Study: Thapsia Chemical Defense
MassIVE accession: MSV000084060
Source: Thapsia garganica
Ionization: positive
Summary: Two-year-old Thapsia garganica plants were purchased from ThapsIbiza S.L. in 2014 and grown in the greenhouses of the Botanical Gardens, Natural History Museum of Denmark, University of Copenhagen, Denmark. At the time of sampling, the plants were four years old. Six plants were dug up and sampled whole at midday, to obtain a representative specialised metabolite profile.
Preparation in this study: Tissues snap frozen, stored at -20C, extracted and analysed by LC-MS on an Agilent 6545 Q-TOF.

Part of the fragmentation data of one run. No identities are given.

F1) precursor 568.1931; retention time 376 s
46.0628:4 73.0466:5 147.0645:16 163.0602:5 221.0838:9 223.0638:23 224.0661:3 237.0798:65 238.0857:2 267.0001:17 281.0512:76 281.8616:3 282.0492:5 297.0809:14 311.1017:5 326.9673:5 327.2024:2 341.0193:17 355.0699:100 356.0727:5 371.1021:54 371.1702:2 383.2640:2 415.0376:20 416.0408:3 429.0923:12 445.1203:5 503.1041:14

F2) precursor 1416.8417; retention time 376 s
676.4222:4 719.4144:35 720.4182:44 720.5222:1 720.5717:1 720.6699:1 720.7277:2 720.9191:2 721.0345:1 721.1982:2 721.2681:1 721.3323:1 721.4169:2 723.0125:2 770.4489:2 1416.8422:100

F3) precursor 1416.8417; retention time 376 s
675.4213:7 676.4214:7 708.3873:2 719.4131:83 720.4173:100 780.5375:2 781.5510:3 1416.8438:12

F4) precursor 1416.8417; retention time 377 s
675.4255:44 676.4286:37 676.5267:2 676.6878:2 719.4144:100 719.5410:2 720.3483:3 720.4175:93 720.5453:3 780.5599:3

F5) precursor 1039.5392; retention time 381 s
60.0423:16 81.0684:10 325.2334:12 327.1562:45 341.1716:39 341.3807:4 347.2192:22 371.1089:6 385.1609:100 607.3972:18 633.3781:100 633.7578:5 635.0775:4 639.5754:5 651.3889:91 677.3290:8 677.4342:8 678.3338:7 695.3777:54 696.0068:7 696.9551:4 699.4945:4 719.5389:7 719.5730:6 951.5471:9 953.2849:5 1021.7180:9 1039.5304:26

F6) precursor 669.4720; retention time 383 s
131.1613:16 187.2219:11 242.1306:23 282.2401:6 325.2375:13 327.1512:6 327.1721:4 428.4899:3 429.2638:11 456.2808:5 458.3014:10 485.3178:19 519.3599:4 529.3507:12 540.3760:54 541.3546:7 557.3765:15 557.5154:5 581.3796:34 582.4293:14 583.0486:6 595.4422:10 610.4619:7 651.4179:8 651.4584:34 651.5753:6 652.4633:25 669.4694:100

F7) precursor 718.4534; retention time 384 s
183.1155:2 239.1417:2 249.1250:3 299.1620:2 325.2382:4 327.1602:12 331.1853:1 354.2663:3 359.1867:64 359.7744:1 360.1862:2 553.1329:2 557.2218:2 638.7324:2 669.3948:2 718.4539:100

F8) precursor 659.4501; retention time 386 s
57.0678:4 83.0835:6 95.0832:4 113.0942:17 135.1157:18 205.1982:7 209.1143:14 325.2395:49 335.2199:96 335.3143:2 335.9346:9 336.2540:2 336.3482:4 347.2176:19 499.4286:4 501.3509:8 545.3463:11 659.4506:100

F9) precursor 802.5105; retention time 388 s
60.0438:82 60.0813:2 101.0721:15 102.0915:100 102.1405:3 591.4388:3 761.9584:3 785.5883:3

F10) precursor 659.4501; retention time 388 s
46.9844:2 60.0416:1 236.1590:1 335.2221:2 337.2769:1 607.1109:1 608.7468:1 615.8697:5 618.5217:2 618.8353:1 655.6576:1 656.4982:1 659.4489:100

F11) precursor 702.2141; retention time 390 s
149.0437:7 177.0525:7 207.0333:3 223.0634:27 236.8112:2 266.9976:9 281.0510:37 282.0447:4 295.1036:3 297.0811:9 325.2339:5 341.0171:23 342.0132:5 355.0692:100 355.1670:3 355.9998:2 371.1015:90 371.6989:2 372.1032:5 389.1115:3 429.0883:64 429.3246:3 430.0901:4 445.1195:47 446.1187:6 503.1064:5 669.1837:3 669.2118:3

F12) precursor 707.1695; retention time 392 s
325.2321:3 371.3372:4 373.0895:3 448.1152:4 703.9167:2 704.8030:3 707.1688:100

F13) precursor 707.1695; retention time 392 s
43.0542:64 69.0426:27 341.0123:11 341.3766:15 368.9228:3 377.8033:1 414.1374:7 446.3328:10 540.4319:3 707.1644:100

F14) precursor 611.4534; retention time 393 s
58.0904:5 81.0686:12 133.1013:5 217.8349:2 217.9849:4 223.2040:7 269.2103:5 325.2382:100 325.3316:2 326.2386:10 593.4317:5 611.4490:17

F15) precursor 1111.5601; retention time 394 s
217.1214:8 284.1340:18 367.1595:4 383.1494:8 385.1593:3 399.1755:7 400.4202:4 425.0142:3 440.5264:3 443.1697:32 443.5236:3 665.4180:4 670.2964:7 691.3848:21 743.2830:5 749.3883:13 767.3967:100 767.5296:3 767.7740:4 768.4075:22 768.5003:4 768.7046:3 787.4901:4 1067.5669:12 1087.3146:3 1111.5497:14

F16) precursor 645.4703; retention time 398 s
86.0957:58 177.0515:100 177.0773:9 287.3554:29 376.1266:34

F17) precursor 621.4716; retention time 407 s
186.2339:3 290.9961:2 547.3961:16 547.4828:1 547.5070:1 603.4918:9 603.5540:2 618.0070:2 618.0407:1 618.4879:1 621.4693:100

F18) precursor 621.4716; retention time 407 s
186.2206:42 321.6952:30 365.2274:46 365.3208:2 366.1346:67 366.2240:2 377.9896:39 453.4584:12 621.4741:100

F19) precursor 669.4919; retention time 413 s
60.0439:14 60.0790:1 67.0529:14 281.0795:1 319.8387:4 373.2381:11 411.1592:1 547.4283:3 651.4531:1 664.9741:1 669.4924:100

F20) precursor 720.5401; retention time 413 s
60.0427:24 101.0703:39 102.0909:100 676.8521:4 718.1667:5

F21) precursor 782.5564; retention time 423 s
60.0435:23 102.0905:100 538.7593:2 782.5591:24

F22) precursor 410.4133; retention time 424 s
178.1411:3 186.2217:100 187.2268:17 188.0639:3 188.2291:18

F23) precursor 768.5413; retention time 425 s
87.9728:15 88.0765:100 88.1234:5 166.2059:4 187.2255:8 341.3170:4 410.3546:2 614.4213:6 681.4892:4 768.5424:49

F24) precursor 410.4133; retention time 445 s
186.2217:73 187.2247:100

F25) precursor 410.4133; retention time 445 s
76.0058:2 175.1120:33 175.1832:3 186.2216:100 187.2253:56

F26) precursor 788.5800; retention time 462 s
60.0438:46 102.0912:100 102.1190:7 103.0937:21 103.9548:7 211.2361:4 508.2369:6 510.4215:3 550.9900:2 669.4161:12 788.5740:58

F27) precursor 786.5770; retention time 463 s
102.0904:100 102.1141:9 291.1416:15 327.2880:18 445.1235:9 782.3431:10

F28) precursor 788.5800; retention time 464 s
60.0441:18 101.0702:2 102.0908:100 396.3719:2 771.5752:2 788.5716:14

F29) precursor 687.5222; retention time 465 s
60.0445:43 60.0735:2 69.0426:13 101.0678:4 102.0916:100 102.1292:11 586.4318:12 628.4819:6 687.5182:20

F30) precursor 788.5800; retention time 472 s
60.0437:41 60.0736:3 101.0689:11 102.0911:100 102.1201:7 103.0943:15 294.2367:3 432.0880:11 515.1789:5 655.4478:7 788.5853:28

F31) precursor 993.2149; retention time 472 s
102.0911:13 125.0969:5 130.1574:7 186.2214:100 187.2233:13 325.2400:2 913.7058:2

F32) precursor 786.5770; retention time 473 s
310.1425:28 372.4158:9 397.3403:31 446.4028:12 446.7527:11 575.5267:17 594.8023:4 605.7324:16 786.5842:100

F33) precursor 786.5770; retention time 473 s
187.2227:24 293.2131:24 327.2885:100 327.3601:6 397.1404:18 398.2224:8 513.1856:48 513.2310:9 513.2984:3 674.5685:37 745.5771:56 745.6454:3 745.7206:4 775.7036:3

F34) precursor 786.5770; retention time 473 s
60.0445:100 221.1074:5 257.1144:64 257.1483:7 283.1335:81 533.7011:6 784.9706:14

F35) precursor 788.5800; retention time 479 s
60.0439:50 60.0732:3 101.0692:11 102.0914:100 313.2716:15 403.1407:6

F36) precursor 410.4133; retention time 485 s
101.9164:3 111.9514:7 178.9444:5 186.2197:56 187.2256:100 197.9621:7 215.1786:30 290.2050:18

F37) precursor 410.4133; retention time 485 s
186.2229:57 187.2246:100 188.0495:7 188.2216:31 222.2666:3

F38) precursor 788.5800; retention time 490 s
60.0452:44 60.0828:2 101.9688:2 102.0915:100 102.1421:3 788.5762:17

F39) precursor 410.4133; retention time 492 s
45.0321:13 102.0911:4 186.2227:99 187.2257:100 188.2260:3

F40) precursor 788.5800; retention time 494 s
60.0443:77 101.0694:30 102.0912:100 173.1667:7 577.5125:17

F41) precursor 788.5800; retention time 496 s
60.0441:27 60.0738:2 69.0450:4 88.0731:4 102.0909:100 102.1384:4 103.0928:9 373.0378:3 785.5052:3 788.5772:24

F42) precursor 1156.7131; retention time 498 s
60.0441:100 60.0821:3 102.0907:93 135.1135:9 204.9108:3 325.2335:7 331.3495:2 712.9279:14 713.3082:3 731.1663:3 1037.6213:9 1149.8567:6 1152.5299:4 1156.7126:43

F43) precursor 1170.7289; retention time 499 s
60.0444:36 60.0754:2 60.0897:3 101.0703:4 102.0906:100 102.1290:6 103.0930:7 326.7977:3 763.5776:5 783.5774:9 866.3629:5 1021.7300:5 1170.7352:13

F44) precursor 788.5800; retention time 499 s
60.0441:58 101.0689:5 102.0911:100 102.1412:4 313.2746:10 392.2848:3 396.3706:5 493.3517:2 516.7967:2 546.8151:3 579.5293:3 683.6729:4

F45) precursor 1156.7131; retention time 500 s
60.0436:8 88.0737:6 88.0924:1 102.0909:24 102.1402:1 1153.7146:1 1156.7200:100

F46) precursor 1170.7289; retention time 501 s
60.0439:32 101.0693:14 102.0673:10 102.0910:100 102.1295:3 456.4182:11 1170.7301:33

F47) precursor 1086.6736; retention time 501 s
69.0455:9 102.0727:3 149.1313:7 149.1781:1 265.1225:4 315.1544:4 315.3554:1 325.2382:25 326.2556:1 328.0483:1 343.1520:8 385.1637:1 456.9388:1 514.9204:1 727.4011:11 728.4045:4 728.4547:1 849.1332:2 1034.2837:3 1079.9996:1 1086.6780:100

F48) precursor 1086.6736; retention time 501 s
60.0442:9 129.0887:23 170.0917:4 185.0946:19 269.1480:6 285.1458:33 297.1499:46 309.1575:3 311.2574:5 312.1260:14 315.1571:25 315.2514:5 315.9511:2 323.3034:4 324.9377:3 325.2364:100 325.2865:6 325.3766:4 325.7956:5 325.8365:3 325.8738:3 326.2410:4 327.1615:16 343.1552:50 627.3976:4 667.3812:8 685.1829:3 699.4121:6

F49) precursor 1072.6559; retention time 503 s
101.9010:6 102.0917:10 223.1426:3 283.1319:6 284.1357:8 325.2373:73 325.3298:3 325.7777:2 431.2142:3 522.3641:3 553.3787:3 625.3661:7 653.3637:4 685.3893:2 713.3818:3 844.5383:3 1057.3018:5 1072.6536:100

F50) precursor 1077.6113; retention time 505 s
60.0442:10 153.9021:1 383.3183:2 429.6646:2 748.8597:1 749.4255:1 749.6810:2 753.3217:5 753.3830:39 753.4956:2 753.5273:1 754.0966:1 754.1953:1 755.3373:3 968.6901:1 1070.8729:3 1071.3623:2 1077.6156:100

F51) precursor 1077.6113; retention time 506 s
60.0441:10 356.0677:5 357.1944:7 401.3109:2 427.1408:4 429.1535:24 429.2290:2 430.0448:1 661.3768:2 663.2629:4 749.8689:1 753.3849:29 753.5112:1 754.1241:1 754.3895:4 912.2198:1 1071.9048:1 1077.6168:100
